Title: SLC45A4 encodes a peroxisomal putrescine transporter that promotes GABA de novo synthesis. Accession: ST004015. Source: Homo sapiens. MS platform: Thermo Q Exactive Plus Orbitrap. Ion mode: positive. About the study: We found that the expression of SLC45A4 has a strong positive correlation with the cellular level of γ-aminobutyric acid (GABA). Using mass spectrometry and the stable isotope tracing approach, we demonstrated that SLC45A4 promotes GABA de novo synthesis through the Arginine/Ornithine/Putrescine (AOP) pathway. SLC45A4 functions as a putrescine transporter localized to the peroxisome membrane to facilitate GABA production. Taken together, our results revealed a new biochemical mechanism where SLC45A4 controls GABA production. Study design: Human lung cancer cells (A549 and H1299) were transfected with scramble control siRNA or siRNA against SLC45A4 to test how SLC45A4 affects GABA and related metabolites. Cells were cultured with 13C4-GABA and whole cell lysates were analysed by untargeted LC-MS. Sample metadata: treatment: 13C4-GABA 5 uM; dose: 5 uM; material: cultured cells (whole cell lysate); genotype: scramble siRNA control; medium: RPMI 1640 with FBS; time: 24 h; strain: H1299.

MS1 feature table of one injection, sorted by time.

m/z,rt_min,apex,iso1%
686.835,6.14,4.2e4,-
336.889,6.15,2.8e5,-
336.852,6.15,2.8e5,-
320.876,6.15,2.7e5,-
424.281,6.15,2.6e5,25
220.941,6.15,2.5e5,-
429.239,6.15,2.1e5,-
276.850,6.15,1.8e5,-
588.859,6.15,1.5e5,-
628.799,6.15,1.5e5,-
231.084,6.15,1.3e5,-
434.828,6.15,1.3e5,-
474.764,6.15,1.3e5,-
410.878,6.15,1.2e5,-
416.854,6.15,1.2e5,-
316.785,6.15,1.2e5,-
572.882,6.15,1.1e5,-
497.154,6.15,1.0e5,-
196.961,6.15,9.3e4,-
412.763,6.15,9.0e4,-
436.808,6.15,8.6e4,-
340.829,6.15,8.3e4,-
356.854,6.15,7.9e4,-
538.743,6.15,7.8e4,-
322.141,6.15,7.3e4,-
233.097,6.15,6.8e4,-
202.021,6.15,5.7e4,-
396.900,6.15,5.2e4,-
568.782,6.15,4.8e4,-
726.772,6.15,4.6e4,-
348.156,6.15,4.4e4,-
614.813,6.15,4.4e4,-
223.999,6.15,3.9e4,-
222.899,6.16,2.9e5,-
180.871,6.16,2.4e5,-
470.805,6.16,2.4e5,-
140.959,6.16,1.9e5,-
274.909,6.16,1.8e5,-
272.044,6.16,1.8e5,-
476.743,6.16,1.6e5,-
532.805,6.16,1.4e5,-
192.906,6.16,1.4e5,-
276.867,6.16,1.3e5,-
630.779,6.16,1.3e5,-
329.061,6.16,1.2e5,-
332.064,6.16,1.0e5,-
408.342,6.16,9.6e4,-
175.180,6.16,8.7e4,-
634.738,6.16,7.9e4,-
219.946,6.16,7.8e4,-
388.860,6.16,7.2e4,-
412.874,6.16,6.9e4,-
434.866,6.16,6.6e4,-
354.950,6.16,6.6e4,-
203.068,6.16,6.5e4,-
486.837,6.16,6.1e4,-
418.853,6.16,5.4e4,-
114.893,6.16,5.3e4,-
512.873,6.16,5.1e4,-
153.963,6.16,5.1e4,-
245.114,6.16,5.0e4,-
129.649,6.16,5.0e4,-
488.807,6.16,5.0e4,-
360.812,6.16,5.0e4,-
416.894,6.16,4.9e4,-
171.973,6.16,4.8e4,-
666.758,6.16,4.8e4,-
632.781,6.16,4.6e4,-
630.801,6.16,4.2e4,-
84.912,6.16,4.1e4,-
428.795,6.16,4.1e4,-
668.735,6.16,4.1e4,-
325.142,6.16,4.0e4,-
672.696,6.16,3.9e4,-
254.072,6.16,3.6e4,-
133.101,6.16,3.3e4,-
156.042,6.16,2.3e5,-
279.952,6.16,2.2e5,-
492.880,6.16,1.9e5,-
432.850,6.16,1.7e5,-
411.876,6.16,9.5e4,-
626.824,6.16,9.0e4,-
632.759,6.16,8.9e4,-
238.982,6.16,8.9e4,-
338.849,6.16,8.8e4,-
81.988,6.16,7.4e4,-
474.782,6.16,6.5e4,-
206.006,6.16,6.2e4,-
436.827,6.16,4.9e4,-
320.857,6.16,4.4e4,-
438.806,6.16,4.2e4,-
508.855,6.16,3.9e4,-
122.096,6.16,3.9e4,-
414.761,6.16,3.7e4,-
437.205,6.16,3.6e4,-
530.825,6.17,2.2e5,-
392.347,6.17,1.4e5,-
278.829,6.17,1.4e5,-
319.881,6.17,6.6e4,-
166.950,6.17,5.7e4,-
195.881,6.17,5.3e4,-
373.832,6.17,5.2e4,-
269.039,6.17,1.7e5,-
266.151,6.17,1.4e5,-
472.784,6.17,1.3e5,-
243.099,6.17,7.7e4,-
294.879,6.17,6.8e4,-
122.071,6.17,5.1e4,-
538.762,6.17,5.1e4,-
710.793,6.17,4.9e4,-
144.654,6.17,4.2e4,-
297.930,6.17,3.9e4,-
241.971,6.17,3.3e4,-
370.753,6.17,3.3e4,-
476.866,6.17,3.2e4,-
314.897,6.18,1.5e5,-
376.805,6.18,1.4e5,-
536.764,6.18,1.0e5,-
140.917,6.18,9.1e4,-
636.718,6.18,7.4e4,-
298.922,6.18,7.0e4,-
640.697,6.18,6.6e4,-
574.880,6.18,6.6e4,-
140.942,6.18,6.1e4,-
132.089,6.18,3.3e4,-
159.185,6.18,1.6e5,-
438.787,6.18,1.3e5,-
256.973,6.18,9.4e4,-
457.270,6.18,5.3e4,-
172.979,6.18,5.0e4,-
540.742,6.18,3.6e4,-
317.114,6.19,2.7e5,20
313.899,6.19,1.5e5,-
222.000,6.19,1.5e5,-
318.895,6.19,1.4e5,-
329.208,6.19,1.3e5,-
279.101,6.19,6.6e4,-
281.951,6.19,6.0e4,-
440.785,6.19,5.4e4,-
180.974,6.19,4.8e4,-
676.653,6.19,4.5e4,-
674.675,6.19,4.5e4,-
273.109,6.19,4.4e4,-
586.783,6.19,4.2e4,-
358.834,6.19,4.1e4,-
395.907,6.19,3.7e4,-
314.787,6.19,2.9e5,-
378.785,6.19,1.3e5,-
414.743,6.19,7.3e4,-
430.243,6.19,6.2e4,-
316.087,6.19,5.9e4,-
282.947,6.19,5.1e4,-
142.957,6.19,3.5e4,-
214.925,6.20,3.4e4,-
338.831,6.20,2.2e5,-
249.052,6.20,1.1e5,-
352.893,6.20,8.5e4,-
354.081,6.20,8.1e4,-
184.073,6.20,7.0e4,-
478.741,6.20,5.3e4,-
287.089,6.20,3.2e4,-
234.839,6.21,1.3e5,-
638.698,6.21,1.2e5,-
303.120,6.21,4.0e4,-
204.226,6.21,1.4e5,-
198.950,6.21,1.0e5,-
285.182,6.21,8.6e4,-
229.083,6.21,5.9e4,-
147.162,6.23,1.1e5,-
331.151,6.23,5.5e4,-
208.110,6.23,4.2e4,-
115.131,6.23,3.5e4,-
247.094,6.23,3.3e4,-
168.154,6.23,6.6e4,-
202.096,6.24,6.7e4,-
277.826,6.24,3.5e4,-
224.186,6.24,1.6e5,-
432.840,6.24,7.5e4,-
147.171,6.25,4.4e4,-
187.120,6.25,4.1e4,-
223.191,6.25,1.8e5,-
160.181,6.25,5.1e4,-
266.018,6.25,3.5e4,-
273.073,6.25,3.3e4,-
216.867,6.26,7.6e4,-
381.253,6.26,5.0e4,-
231.254,6.27,1.3e5,-
98.072,6.27,3.6e4,-
298.948,6.27,3.5e4,-
157.097,6.27,6.8e4,-
162.114,6.27,3.8e4,-
248.169,6.27,3.7e4,-
99.092,6.27,3.5e4,-
170.154,6.28,1.4e5,-
334.864,6.28,1.2e5,-
298.813,6.28,5.5e4,-
292.853,6.28,4.9e4,-
163.125,6.28,3.5e4,-
164.141,6.29,2.1e5,-
166.135,6.29,7.6e4,-
252.918,6.29,5.5e4,-
167.142,6.30,6.7e4,-
141.138,6.31,4.2e4,-
255.097,6.31,3.5e4,-
152.107,6.33,8.0e4,-
336.310,6.33,4.0e4,-
135.097,6.33,3.8e4,-
202.180,6.33,5.0e4,-
112.112,6.34,1.9e5,-
84.081,6.34,6.5e4,-
211.012,6.35,9.7e4,-
291.096,6.35,4.1e4,-
128.107,6.35,3.3e4,-
115.095,6.36,5.9e4,-
203.995,6.36,4.4e4,-
194.117,6.36,9.0e4,-
352.123,6.36,5.1e4,-
113.071,6.36,4.0e4,-
401.206,6.36,4.0e4,-
146.117,6.37,2.6e5,-
307.062,6.37,3.6e4,-
452.918,6.38,7.7e4,-
125.071,6.38,5.4e4,-
89.079,6.38,5.1e4,-
117.091,6.38,4.3e4,-
208.075,6.38,4.3e4,-
166.086,6.38,4.1e4,-
240.180,6.38,9.0e4,-
101.060,6.38,3.7e4,-
143.081,6.38,3.5e4,-
122.081,6.39,2.4e5,-
87.092,6.39,6.2e4,-
207.159,6.39,5.5e4,-
223.058,6.39,5.4e4,-
130.086,6.39,4.4e4,-
167.964,6.39,4.0e4,-
534.918,6.39,3.5e4,-
139.050,6.39,5.3e4,-
255.980,6.39,4.0e4,-
76.076,6.39,3.6e4,-
157.133,6.39,3.5e4,-
211.096,6.39,3.5e4,-
436.341,6.39,3.4e4,-
186.112,6.39,3.3e4,-
237.944,6.39,3.3e4,-
297.990,6.40,1.6e5,-
146.980,6.40,1.0e5,-
309.226,6.40,4.3e4,-
252.188,6.40,4.0e4,-
147.080,6.40,3.2e4,-
332.148,6.41,1.2e5,-
212.149,6.41,8.7e4,-
444.379,6.41,5.6e4,-
222.112,6.41,5.3e4,-
219.017,6.41,5.3e4,-
247.226,6.41,4.8e4,-
127.123,6.41,4.2e4,-
296.953,6.41,4.1e4,-
388.341,6.41,3.7e4,-
297.903,6.41,3.1e4,-
144.982,6.41,2.3e5,-
134.117,6.41,1.1e5,-
339.017,6.41,7.4e4,-
361.183,6.41,5.0e4,-
139.018,6.41,4.9e4,-
431.383,6.41,4.6e4,-
299.970,6.41,4.1e4,-
344.157,6.41,3.6e4,-
219.174,6.41,3.4e4,-
207.992,6.41,3.3e4,-
406.279,6.42,2.6e5,22
106.086,6.42,1.7e5,-
354.941,6.42,1.4e5,-
238.201,6.42,1.2e5,-
388.211,6.42,1.0e5,32
323.039,6.42,8.4e4,-
101.071,6.42,7.9e4,-
177.007,6.42,6.4e4,-
226.073,6.42,6.1e4,-
158.972,6.42,5.2e4,-
239.148,6.42,5.1e4,-
264.253,6.42,4.9e4,-
256.175,6.42,4.8e4,-
399.250,6.42,3.7e4,-
141.983,6.42,3.7e4,-
125.107,6.42,3.6e4,-
206.138,6.42,3.2e4,-
193.143,6.42,2.9e5,10
158.025,6.42,2.6e5,-
142.035,6.42,2.2e5,13
168.123,6.42,1.7e5,-
196.154,6.42,1.5e5,-
149.059,6.42,1.2e5,-
284.185,6.42,9.4e4,-
282.013,6.42,8.7e4,-
419.274,6.42,7.9e4,-
436.941,6.42,7.5e4,-
281.029,6.42,6.9e4,-
334.921,6.42,5.4e4,-
150.112,6.42,5.2e4,-
156.138,6.42,4.4e4,-
182.117,6.42,4.4e4,-
202.000,6.42,4.3e4,-
326.253,6.42,4.3e4,-
240.130,6.42,4.2e4,-
112.979,6.42,3.6e4,-
416.373,6.42,3.4e4,-
164.078,6.42,3.4e4,-
256.964,6.42,3.3e4,-
244.066,6.42,3.3e4,-
115.123,6.43,3.0e5,-
360.180,6.43,2.5e5,-
186.043,6.43,1.3e5,-
228.195,6.43,1.2e5,-
210.169,6.43,1.1e5,-
103.043,6.43,9.3e4,-
90.092,6.43,9.1e4,-
168.051,6.43,5.9e4,-
92.071,6.43,5.2e4,-
244.190,6.43,4.9e4,-
183.032,6.43,4.6e4,-
371.315,6.43,4.5e4,-
327.007,6.43,4.5e4,-
310.222,6.43,4.3e4,-
172.097,6.43,3.9e4,-
200.128,6.43,3.8e4,-
240.002,6.43,3.4e4,-
180.995,6.43,3.4e4,-
185.049,6.43,3.2e4,-
172.133,6.43,3.2e4,-
178.122,6.44,1.1e5,-
322.185,6.44,9.2e4,-
204.015,6.44,7.0e4,-
315.122,6.44,6.1e4,-
165.965,6.44,5.7e4,-
239.018,6.44,5.1e4,-
86.060,6.44,5.0e4,-
198.185,6.44,3.9e4,-
245.042,6.44,3.8e4,-
146.081,6.44,3.4e4,-
156.102,6.44,3.3e4,-
110.060,6.44,3.2e4,-
215.223,6.44,3.1e4,-
202.056,6.44,1.5e5,-
121.067,6.44,8.4e4,-
79.044,6.44,8.4e4,-
119.073,6.44,7.5e4,-
226.180,6.44,7.1e4,-
230.247,6.44,4.6e4,-
170.117,6.44,4.1e4,-
124.076,6.44,4.1e4,-
97.992,6.44,4.0e4,-
134.081,6.44,4.0e4,-
89.060,6.44,3.7e4,-
256.154,6.44,3.7e4,-
117.066,6.45,9.0e4,-
264.975,6.45,7.5e4,-
458.934,6.45,5.1e4,-
102.059,6.45,4.0e4,-
178.880,6.45,4.0e4,-
224.128,6.45,3.4e4,-
263.978,6.45,3.4e4,-
156.149,6.45,3.2e4,-
518.943,6.45,3.2e4,-
338.964,6.45,1.2e5,-
318.947,6.45,9.8e4,-
200.893,6.45,7.4e4,-
322.989,6.45,6.7e4,-
266.865,6.45,5.6e4,-
279.958,6.45,4.9e4,-
379.990,6.45,4.1e4,-
200.862,6.45,3.5e4,-
291.252,6.45,3.2e4,-
364.016,6.46,4.9e4,-
99.056,6.46,3.6e4,-
218.943,6.46,2.2e5,-
184.920,6.46,2.1e5,-
183.011,6.46,5.6e4,-
122.945,6.46,4.6e4,-
282.896,6.46,3.2e4,-
198.989,6.47,1.9e5,-
250.891,6.47,1.8e5,-
420.969,6.47,1.0e5,-
404.992,6.47,7.7e4,-
286.941,6.47,7.1e4,-
486.995,6.47,4.6e4,-
220.941,6.47,4.4e4,-
346.978,6.47,4.0e4,-
80.954,6.47,3.3e4,-
360.957,6.48,2.5e5,-
239.977,6.48,1.6e5,-
226.930,6.48,1.4e5,-
146.925,6.48,1.3e5,-
442.961,6.48,1.2e5,-
288.289,6.48,8.6e4,-
332.894,6.48,7.4e4,-
241.973,6.48,7.0e4,-
290.883,6.48,6.5e4,-
334.873,6.48,5.6e4,-
312.891,6.48,5.6e4,-
